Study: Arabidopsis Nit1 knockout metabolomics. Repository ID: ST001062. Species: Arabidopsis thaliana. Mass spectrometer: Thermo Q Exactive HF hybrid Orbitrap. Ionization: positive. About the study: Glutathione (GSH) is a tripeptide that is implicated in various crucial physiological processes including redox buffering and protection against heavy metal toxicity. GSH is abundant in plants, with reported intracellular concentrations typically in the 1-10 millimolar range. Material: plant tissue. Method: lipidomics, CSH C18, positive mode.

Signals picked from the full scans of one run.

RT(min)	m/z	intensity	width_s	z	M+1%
8.48	696.6880	9.2e5	4	1	54
8.48	718.6699	6.3e5	4	1	56
8.48	1035.7798	3.5e5	7	1	52
8.50	197.0811	1.1e6	4	1	8
8.51	840.6888	3.9e6	4	1	55
8.51	918.7569	1.7e6	4	1	61
8.51	882.7352	1.6e6	2	1	71
8.51	839.6679	1.3e6	3	-	-
8.51	911.6544	1.0e6	4	1	57
8.51	833.5859	7.2e5	4	1	72
8.51	960.8036	5.6e5	3	1	63
8.51	917.7359	5.0e5	5	-	-
8.51	203.1605	4.7e5	4	-	-
8.51	149.0186	4.7e5	7	-	-
8.51	953.6385	3.6e5	2	1	57
8.52	160.0230	5.8e5	18	-	-
8.52	214.1057	4.8e5	5	-	-
8.53	214.1021	1.3e6	15	-	-
8.53	214.0743	5.1e5	10	-	-
8.54	240.2689	1.4e6	5	1	15
8.54	663.4547	3.5e5	7	-	-
8.55	308.2078	3.5e5	18	-	-
8.57	597.4887	1.0e6	4	1	44
8.57	599.5045	9.3e5	4	1	41
8.57	191.0706	8.9e5	9	-	-
8.57	522.5617	7.6e5	4	1	42
8.57	769.4871	3.6e5	5	1	40
8.59	279.1740	3.6e5	12	-	-
8.61	131.1626	2.1e6	8	-	-
8.61	766.6512	1.2e6	9	1	58
8.61	710.6461	8.1e5	4	1	57
8.61	323.1971	4.1e5	24	-	-
8.61	279.1776	4.1e5	23	-	-
8.61	437.3462	3.7e5	7	-	-
8.61	749.6231	4.0e5	6	-	-
8.61	779.0256	3.6e5	3	2	99
8.61	748.6133	3.6e5	3	-	-
8.62	941.6532	1.2e6	5	1	71
8.63	150.0269	3.0e6	3	-	-
8.63	214.0742	5.5e5	2	-	-
